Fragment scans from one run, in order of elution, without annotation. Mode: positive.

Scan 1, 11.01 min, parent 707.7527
184.073  100%
438.286  85%
467.309  82%
526.341  78%
496.321  73%
117.090  71%
525.351  67%
613.405  67%
554.367  59%
447.293  57%
203.052  55%
555.360  54%
233.175  53%
409.267  53%
175.133  52%
468.299  52%
380.240  51%
700.470  49%
583.392  46%
505.333  45%
439.276  44%
671.445  44%

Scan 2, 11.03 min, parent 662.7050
662.701  100%
108.086  13%
518.340  12%
233.177  11%
583.391  10%
402.256  10%
496.333  10%
496.839  10%
547.363  9%
612.424  9%
621.416  9%
117.088  9%
115.074  8%
563.374  8%
389.250  8%
525.342  8%
157.122  8%
433.284  7%
409.259  7%
467.310  7%
447.297  7%
525.851  7%

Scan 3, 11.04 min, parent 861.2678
861.263  100%
117.090  16%
175.132  15%
409.267  14%
467.308  12%
525.353  12%
438.287  12%
233.176  11%
496.330  11%
816.548  9%
583.388  9%
554.372  9%
612.410  8%
816.803  8%
467.809  8%
186.124  7%
853.585  7%
447.295  7%
641.433  7%
795.538  7%
525.850  7%
737.507  6%

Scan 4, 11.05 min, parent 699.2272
699.223  100%
117.090  22%
175.131  17%
467.306  17%
496.336  16%
554.370  12%
115.075  12%
157.121  10%
233.173  10%
525.350  10%
583.395  9%
438.291  9%
99.082  9%
417.265  9%
467.807  9%
389.255  8%
563.379  8%
533.347  8%
446.281  8%
511.339  8%
108.086  8%
505.336  8%

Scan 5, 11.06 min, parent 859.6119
117.091  100%
525.349  82%
467.305  74%
175.132  73%
816.549  73%
816.297  72%
496.329  62%
583.389  58%
554.371  56%
157.121  56%
853.589  52%
438.285  51%
447.293  49%
525.854  49%
409.266  49%
233.175  49%
186.124  47%
679.456  45%
612.916  39%
816.796  38%
438.791  36%
641.433  36%

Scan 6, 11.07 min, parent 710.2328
710.231  100%
117.091  14%
409.265  14%
554.369  13%
175.134  13%
184.072  12%
467.310  12%
525.350  11%
573.484  11%
447.294  11%
583.389  11%
115.075  9%
389.251  9%
555.365  9%
526.341  8%
497.328  8%
99.081  8%
621.416  7%
700.462  7%
380.248  7%
496.325  7%
505.331  7%

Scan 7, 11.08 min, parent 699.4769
699.475  100%
117.092  22%
438.287  19%
554.372  18%
175.132  13%
186.123  13%
467.311  13%
496.330  12%
233.176  12%
409.269  11%
157.122  11%
504.327  11%
108.085  10%
137.106  10%
525.355  10%
496.826  9%
388.242  9%
446.283  9%
583.393  9%
447.295  9%
115.075  8%
405.246  8%

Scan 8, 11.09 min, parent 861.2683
861.261  100%
496.329  15%
438.289  15%
117.090  15%
554.371  13%
525.353  11%
175.132  11%
467.310  10%
853.589  9%
447.296  9%
467.810  9%
409.267  8%
583.388  8%
496.829  8%
612.412  8%
380.247  7%
233.176  7%
186.124  7%
795.546  7%
157.122  7%
554.875  7%
737.501  7%

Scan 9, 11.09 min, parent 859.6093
467.310  100%
117.091  99%
554.373  99%
175.133  96%
409.267  91%
496.328  87%
438.286  84%
525.344  79%
816.550  71%
816.296  71%
583.392  70%
186.122  67%
795.544  67%
233.174  62%
679.459  60%
612.412  58%
853.587  55%
737.503  53%
215.146  52%
99.081  51%
816.802  50%
641.431  49%

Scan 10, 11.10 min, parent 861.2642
861.260  100%
438.286  16%
525.351  16%
117.090  15%
496.328  15%
467.307  14%
175.132  13%
583.393  12%
554.373  12%
409.265  11%
233.173  10%
496.831  10%
525.854  10%
612.418  10%
583.894  10%
554.875  9%
795.547  9%
853.592  9%
380.246  9%
157.122  9%
447.291  8%
737.502  8%

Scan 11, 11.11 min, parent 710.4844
710.480  100%
554.371  14%
467.307  14%
525.348  13%
409.266  13%
438.291  13%
573.493  12%
175.133  11%
117.091  10%
612.411  9%
447.292  9%
380.245  9%
496.330  9%
584.389  9%
641.935  8%
670.454  8%
525.851  8%
583.387  8%
157.121  8%
642.929  8%
497.320  7%
679.461  7%

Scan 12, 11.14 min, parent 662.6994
662.700  100%
496.333  10%
438.289  10%
525.353  9%
460.301  9%
518.340  7%
431.265  7%
380.251  6%
621.417  6%
489.325  6%
489.818  6%
117.090  6%
431.776  6%
373.740  6%
467.302  6%
554.872  6%
375.233  5%
545.372  5%
409.771  5%
351.221  5%
612.405  5%
549.359  4%

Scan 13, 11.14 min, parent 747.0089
747.007  100%
175.133  19%
117.090  18%
233.173  14%
525.350  12%
584.389  12%
438.289  10%
166.128  10%
133.087  10%
409.265  10%
99.080  9%
709.977  9%
710.492  9%
496.832  9%
186.122  8%
710.232  8%
489.316  8%
497.318  8%
554.369  7%
380.246  7%
620.413  7%
606.387  7%

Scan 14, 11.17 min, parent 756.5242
175.134  100%
117.090  88%
525.352  61%
99.081  60%
467.311  59%
496.324  57%
186.125  52%
233.175  51%
563.368  50%
612.416  50%
737.495  49%
108.085  46%
505.336  43%
115.074  42%
496.835  40%
583.392  40%
679.451  38%
641.439  37%
554.369  37%
157.122  36%
438.294  36%
184.071  35%

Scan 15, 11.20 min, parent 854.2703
467.309  100%
496.330  94%
117.091  89%
525.351  87%
438.289  77%
175.133  75%
409.267  67%
583.392  61%
554.372  60%
380.246  57%
737.505  53%
612.414  53%
233.175  50%
795.543  49%
505.337  49%
447.290  47%
641.433  46%
467.809  44%
679.463  43%
621.417  42%
389.250  41%
186.124  41%

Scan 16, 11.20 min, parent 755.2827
117.089  100%
175.133  92%
467.312  66%
496.326  61%
115.075  60%
409.269  60%
438.288  59%
525.350  59%
447.292  54%
563.369  51%
612.417  51%
554.365  47%
621.413  46%
679.467  46%
547.365  44%
99.080  43%
438.797  43%
710.232  42%
650.425  41%
233.172  40%
641.427  40%
534.840  40%

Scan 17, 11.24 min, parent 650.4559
438.290  100%
467.309  100%
117.090  91%
647.467  90%
621.425  90%
554.372  83%
496.331  83%
525.345  78%
583.396  75%
380.248  75%
409.269  71%
447.298  68%
496.834  63%
380.749  62%
389.246  60%
525.858  58%
351.223  53%
505.335  53%
438.790  53%
137.106  52%
409.767  48%
648.468  45%

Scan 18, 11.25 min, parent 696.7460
438.285  100%
467.308  91%
554.372  85%
496.334  81%
525.851  69%
475.304  67%
496.827  65%
533.354  64%
583.391  60%
562.366  58%
117.091  55%
409.261  54%
175.134  51%
525.350  51%
554.872  48%
380.246  48%
591.387  46%
620.406  45%
504.326  44%
612.413  43%
233.174  43%
421.268  42%

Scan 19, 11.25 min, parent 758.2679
758.263  100%
117.091  26%
467.308  21%
679.449  17%
496.328  17%
554.372  17%
175.134  17%
563.362  16%
737.496  16%
612.415  16%
438.288  15%
409.267  14%
489.323  13%
583.389  13%
505.320  13%
467.810  13%
641.432  12%
525.353  12%
389.240  11%
592.382  9%
621.415  9%
525.849  9%

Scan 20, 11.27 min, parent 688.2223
688.216  100%
175.133  26%
496.332  25%
117.090  24%
108.086  19%
467.308  19%
554.375  16%
540.358  15%
409.269  13%
438.790  13%
380.247  13%
583.387  12%
525.347  12%
233.173  11%
371.239  11%
482.310  11%
157.121  10%
453.289  10%
438.290  10%
685.456  10%
621.418  10%
562.365  10%

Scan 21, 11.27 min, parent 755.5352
117.091  100%
467.307  71%
737.503  55%
175.133  50%
438.289  48%
233.174  48%
679.447  48%
496.326  47%
525.345  47%
554.370  46%
380.246  45%
612.412  44%
621.409  42%
499.318  41%
583.891  40%
534.338  40%
447.284  39%
554.871  39%
505.322  35%
438.787  35%
467.813  35%
583.388  35%

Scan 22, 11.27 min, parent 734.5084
117.090  100%
591.391  70%
175.131  66%
732.244  58%
627.416  55%
569.375  52%
233.175  51%
504.331  49%
649.424  46%
732.493  46%
583.391  46%
496.332  44%
137.106  43%
731.491  43%
446.290  43%
679.467  42%
730.883  42%
108.086  41%
447.290  40%
570.378  40%
164.008  38%
620.411  38%

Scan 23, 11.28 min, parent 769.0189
769.017  100%
554.370  17%
583.396  12%
525.355  12%
175.133  10%
496.331  10%
467.313  9%
583.901  8%
409.263  8%
612.915  8%
670.454  7%
438.290  7%
117.091  7%
447.292  7%
683.419  7%
505.331  7%
525.850  7%
641.433  6%
614.393  6%
438.791  6%
612.412  6%
527.321  6%

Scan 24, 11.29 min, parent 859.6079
554.372  100%
467.310  100%
438.289  87%
525.349  84%
496.332  76%
409.267  72%
583.393  68%
117.090  65%
467.811  65%
525.854  61%
795.544  60%
612.414  57%
496.829  54%
853.586  52%
175.133  48%
554.874  46%
737.500  46%
505.334  43%
447.295  42%
438.788  41%
612.917  40%
641.432  40%

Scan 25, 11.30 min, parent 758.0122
758.013  100%
117.091  14%
438.290  13%
496.326  12%
175.132  12%
737.495  12%
525.349  11%
621.406  11%
583.390  11%
554.372  10%
409.266  9%
447.285  9%
467.305  9%
612.418  9%
99.081  9%
563.371  8%
679.448  8%
496.832  7%
505.328  7%
650.431  7%
389.234  7%
441.281  6%

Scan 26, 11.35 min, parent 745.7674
117.091  100%
175.131  96%
496.332  81%
554.368  73%
409.265  58%
233.172  57%
525.349  57%
438.286  56%
115.075  52%
612.418  52%
686.448  52%
157.120  48%
447.292  47%
583.393  46%
99.081  46%
467.304  45%
711.457  45%
389.258  44%
599.390  44%
87.045  44%
429.280  43%
699.476  43%

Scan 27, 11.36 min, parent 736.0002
735.997  100%
117.090  12%
467.308  10%
186.124  10%
175.135  9%
496.333  9%
233.174  8%
431.280  8%
525.353  8%
554.375  7%
438.295  7%
699.473  7%
99.081  7%
627.420  7%
583.394  7%
699.230  7%
489.321  7%
505.335  7%
115.075  7%
569.881  6%
432.268  6%
533.341  6%

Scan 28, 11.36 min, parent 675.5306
335.220  100%
675.529  29%
336.222  18%
108.086  14%
605.454  10%
117.091  10%
175.133  7%
115.077  6%
186.125  6%
397.307  5%
673.518  5%
438.285  4%
380.242  4%
583.891  4%
389.249  4%
672.508  4%
87.043  4%
133.086  4%
337.226  4%
564.381  4%
641.939  4%
505.327  4%

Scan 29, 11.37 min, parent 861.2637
861.262  100%
438.287  12%
496.330  12%
525.351  11%
467.310  11%
409.268  11%
554.373  10%
583.394  9%
612.414  8%
554.873  7%
117.091  7%
525.853  7%
795.546  7%
467.811  7%
380.246  7%
447.293  6%
612.916  6%
853.589  6%
641.434  6%
496.832  6%
505.336  5%
737.504  5%

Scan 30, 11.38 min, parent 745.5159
175.133  100%
467.310  79%
496.330  73%
99.082  68%
157.122  66%
133.086  65%
554.373  64%
117.092  62%
233.172  59%
380.250  58%
396.242  58%
447.292  58%
612.409  56%
409.268  56%
496.826  56%
686.453  55%
483.303  55%
583.898  54%
525.851  51%
438.285  49%
512.318  48%
711.443  48%

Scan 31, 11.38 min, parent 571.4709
571.470  100%
569.490  11%
569.358  3%

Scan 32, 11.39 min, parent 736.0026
735.996  100%
117.092  18%
233.176  12%
547.358  10%
525.353  9%
175.134  9%
447.293  9%
409.263  8%
679.461  8%
115.073  8%
699.473  8%
151.084  8%
467.309  8%
438.289  8%
489.323  8%
511.327  7%
490.316  6%
99.080  6%
431.274  6%
313.197  6%
606.399  6%
584.391  6%

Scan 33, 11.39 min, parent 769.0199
769.019  100%
496.330  18%
525.348  16%
467.306  13%
438.287  13%
612.414  11%
409.268  10%
117.090  10%
554.369  9%
447.288  9%
556.351  9%
583.394  9%
475.300  8%
496.832  8%
730.481  8%
157.121  8%
614.400  7%
533.349  7%
741.467  7%
672.439  7%
643.421  7%
175.131  7%

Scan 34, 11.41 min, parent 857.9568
467.309  100%
496.330  83%
438.288  80%
525.353  75%
554.370  75%
583.392  56%
409.267  55%
612.415  52%
117.090  49%
496.831  44%
641.432  41%
467.812  40%
380.247  38%
554.873  37%
853.582  37%
612.914  36%
186.125  36%
525.849  36%
438.789  36%
175.132  35%
505.333  35%
583.892  35%

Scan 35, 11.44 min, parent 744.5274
467.312  100%
438.287  100%
175.131  86%
117.091  74%
525.849  71%
699.468  70%
380.243  69%
409.269  68%
525.351  68%
496.329  63%
554.375  61%
99.081  58%
445.949  56%
467.808  55%
447.291  55%
570.364  54%
737.504  54%
489.321  53%
628.412  53%
233.173  50%
583.396  49%
670.958  49%

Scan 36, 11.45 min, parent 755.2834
525.353  100%
117.090  96%
583.393  87%
467.307  84%
554.370  82%
438.290  80%
496.326  77%
380.246  68%
233.171  67%
389.237  64%
641.438  63%
525.854  63%
621.413  59%
115.074  57%
650.423  54%
563.368  53%
612.413  51%
409.264  51%
518.668  51%
99.083  50%
612.911  49%
175.132  47%

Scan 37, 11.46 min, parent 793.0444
790.782  100%
757.514  79%
117.092  75%
757.755  68%
175.134  60%
747.259  50%
747.001  49%
791.031  48%
791.526  47%
157.120  47%
533.347  46%
758.021  43%
233.172  43%
115.075  41%
790.533  40%
389.240  35%
467.301  35%
570.377  35%
151.086  34%
461.292  34%
791.283  33%
215.143  30%

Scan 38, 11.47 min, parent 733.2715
117.090  100%
431.275  98%
175.131  81%
525.348  73%
446.288  64%
554.375  60%
157.121  57%
540.357  55%
583.397  52%
467.309  48%
409.270  46%
584.395  46%
438.289  43%
612.410  43%
389.249  42%
547.360  42%
583.888  41%
731.073  40%
496.326  40%
489.315  39%
373.237  39%
505.332  38%

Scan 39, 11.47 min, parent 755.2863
554.374  100%
583.390  97%
409.267  97%
496.329  95%
621.403  81%
525.348  78%
380.245  76%
438.285  73%
117.092  70%
505.321  67%
467.812  66%
583.896  66%
612.410  65%
175.134  60%
409.768  53%
499.315  53%
592.375  53%
496.829  51%
708.466  51%
650.420  50%
407.226  50%
737.496  49%

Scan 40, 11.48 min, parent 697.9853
417.263  100%
695.859  99%
438.289  85%
695.457  76%
409.266  76%
583.393  75%
496.327  70%
380.243  69%
562.378  63%
117.089  61%
446.282  61%
649.430  61%
467.304  58%
99.079  58%
554.370  56%
591.383  53%
533.348  51%
505.336  49%
402.257  48%
696.059  48%
447.280  46%
525.350  45%

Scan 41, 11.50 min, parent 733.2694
117.091  100%
175.132  97%
489.319  97%
583.392  77%
519.835  76%
548.350  70%
525.350  70%
99.080  70%
612.408  69%
157.123  67%
505.335  66%
115.074  64%
554.372  63%
233.174  60%
641.434  60%
186.125  59%
525.845  58%
403.250  58%
670.955  58%
453.298  57%
688.214  57%
435.255  56%

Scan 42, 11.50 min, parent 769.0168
769.016  100%
117.090  40%
583.393  25%
438.285  23%
525.357  19%
554.374  18%
409.267  17%
641.439  17%
467.310  16%
670.462  14%
175.132  14%
498.312  13%
724.983  13%
233.174  12%
496.332  12%
672.434  12%
641.937  11%
683.416  11%
563.372  10%
99.080  10%
643.928  10%
612.915  10%

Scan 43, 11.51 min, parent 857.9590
438.287  100%
496.331  97%
467.308  94%
525.352  78%
554.370  75%
409.267  67%
583.394  55%
496.832  53%
525.854  50%
583.896  50%
380.247  50%
467.808  48%
447.293  47%
612.415  46%
117.091  45%
175.132  44%
853.586  42%
612.916  40%
186.123  39%
554.873  38%
409.768  38%
737.503  38%

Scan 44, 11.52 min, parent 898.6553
898.653  100%
620.429  40%
621.431  17%
895.285  6%
182.042  6%
895.617  6%
894.949  3%
895.950  3%
622.432  3%
117.091  1%

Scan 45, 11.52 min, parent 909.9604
909.959  100%
117.091  11%
99.081  10%
438.291  10%
157.123  8%
860.929  8%
175.131  8%
598.396  8%
861.252  7%
511.338  7%
186.122  7%
482.315  7%
453.292  7%
467.308  7%
496.328  6%
627.919  6%
583.895  6%
307.263  6%
380.248  6%
233.175  5%
525.358  5%
540.358  5%

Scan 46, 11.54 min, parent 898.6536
898.654  100%
620.429  47%
621.430  18%
182.042  8%
622.438  4%
895.615  3%
895.284  3%
895.951  2%
894.943  2%

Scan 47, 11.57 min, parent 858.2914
525.350  100%
467.309  93%
496.329  91%
438.287  88%
554.374  80%
409.267  74%
583.390  68%
496.831  61%
525.851  59%
380.246  58%
117.090  56%
612.412  52%
853.586  48%
467.809  47%
795.538  47%
554.873  45%
438.789  44%
175.133  44%
186.123  42%
641.434  42%
447.293  42%
583.895  41%

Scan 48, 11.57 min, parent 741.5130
525.351  100%
117.089  97%
175.133  97%
467.308  78%
496.332  78%
409.267  75%
438.286  67%
583.393  66%
233.177  64%
599.386  57%
628.410  56%
186.124  55%
496.827  53%
570.366  53%
641.431  48%
699.471  48%
686.448  48%
679.457  47%
670.956  46%
313.200  45%
612.413  45%
489.319  44%

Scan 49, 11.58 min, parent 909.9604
909.958  100%
861.259  10%
117.090  9%
467.309  9%
860.925  8%
861.590  8%
511.335  8%
409.263  7%
99.079  7%
598.401  7%
861.929  6%
157.121  6%
612.406  6%
569.382  6%
438.289  6%
424.268  5%
554.875  5%
233.175  5%
467.806  5%
482.315  5%
511.842  5%
380.241  5%

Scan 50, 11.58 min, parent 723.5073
175.131  100%
675.451  97%
619.387  89%
117.089  83%
555.362  78%
721.486  75%
409.267  71%
563.328  70%
115.075  66%
467.311  60%
563.375  60%
496.332  59%
108.084  57%
438.296  56%
468.297  56%
721.230  55%
389.250  53%
676.465  53%
409.773  52%
526.340  50%
525.344  49%
233.175  49%

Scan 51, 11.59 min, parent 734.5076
117.091  100%
438.289  72%
496.328  60%
525.351  58%
489.319  51%
467.305  50%
175.132  50%
409.269  48%
461.288  47%
99.079  44%
577.372  43%
490.319  42%
554.366  42%
115.074  39%
583.897  38%
583.391  37%
157.121  37%
431.275  37%
447.295  37%
548.354  35%
233.177  35%
380.243  35%

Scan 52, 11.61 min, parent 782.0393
613.482  100%
779.774  41%
614.484  38%
779.521  36%
780.026  35%
780.528  29%
780.279  25%
184.075  25%
115.074  23%
175.133  23%
747.010  20%
117.090  18%
746.761  18%
446.283  16%
746.499  16%
186.122  15%
615.477  14%
583.395  14%
555.363  14%
577.373  14%
635.411  14%
233.175  13%

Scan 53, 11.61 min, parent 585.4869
585.485  100%
583.473  3%
299.207  2%

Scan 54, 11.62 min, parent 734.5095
554.372  100%
409.266  91%
117.090  89%
175.129  73%
438.291  70%
548.355  68%
461.289  62%
670.955  62%
467.313  62%
490.316  61%
496.330  60%
233.173  58%
432.267  55%
525.351  54%
525.862  53%
547.366  52%
519.333  51%
641.426  50%
496.830  49%
380.245  48%
403.243  48%
693.464  47%

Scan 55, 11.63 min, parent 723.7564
117.091  100%
175.132  68%
525.351  66%
641.433  59%
612.416  50%
186.123  45%
409.268  45%
554.370  44%
721.489  43%
87.043  42%
613.405  42%
108.086  41%
511.829  41%
410.258  40%
665.455  40%
453.289  40%
685.447  40%
177.120  39%
467.312  39%
373.236  39%
99.081  36%
584.381  36%

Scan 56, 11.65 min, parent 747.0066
747.005  100%
117.090  12%
409.269  11%
525.353  10%
554.375  10%
496.330  10%
467.307  9%
467.811  8%
438.286  7%
496.833  7%
512.327  7%
612.415  7%
380.250  6%
715.470  6%
415.939  6%
657.430  6%
641.433  6%
599.387  6%
409.772  6%
99.081  6%
554.878  6%
447.291  6%

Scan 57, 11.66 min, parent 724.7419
724.741  100%
117.089  10%
157.122  8%
175.133  8%
409.265  7%
410.257  6%
438.281  6%
468.295  6%
518.348  6%
496.331  6%
115.075  6%
526.345  6%
402.266  5%
447.291  5%
642.429  5%
583.388  5%
497.327  5%
166.126  5%
612.408  5%
439.284  4%
233.176  4%
504.330  4%

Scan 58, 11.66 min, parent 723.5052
117.091  100%
397.255  70%
438.288  69%
497.318  67%
467.308  65%
496.326  58%
525.352  58%
137.108  54%
175.135  51%
468.298  50%
371.242  49%
583.392  48%
115.077  47%
467.813  47%
157.123  46%
584.392  46%
525.849  45%
679.465  44%
186.123  43%
554.374  43%
518.350  42%
699.474  42%

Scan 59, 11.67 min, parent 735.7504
735.748  100%
175.133  8%
467.308  8%
496.331  7%
380.246  7%
409.266  6%
525.351  6%
612.413  5%
554.371  5%
117.091  5%
635.420  5%
606.401  5%
431.275  5%
583.896  5%
548.349  5%
641.430  5%
664.443  5%
490.310  5%
447.294  5%
583.389  4%
373.236  4%
374.227  4%

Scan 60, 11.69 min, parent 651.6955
651.695  100%
496.332  12%
409.265  11%
525.350  11%
438.286  10%
467.311  10%
583.397  8%
554.873  7%
496.834  7%
554.381  6%
612.410  6%
380.242  6%
505.335  6%
525.849  6%
409.769  5%
467.812  5%
641.939  5%
389.252  5%
583.896  5%
447.290  5%
438.790  5%
641.432  4%

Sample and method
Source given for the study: food metagenome
Instrument: maXis
Preparation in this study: Ethanol extraction of food samples; C18 reversed-phase UHPLC on a Bruker maXis Impact, positive-mode LC-MS/MS.
Method: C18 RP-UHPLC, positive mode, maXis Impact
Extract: ethanol
Food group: Pine_nuts_Pignolias
Material: pine nuts from club med salad
Project: GFOP - Food - Plate15 grain
Repository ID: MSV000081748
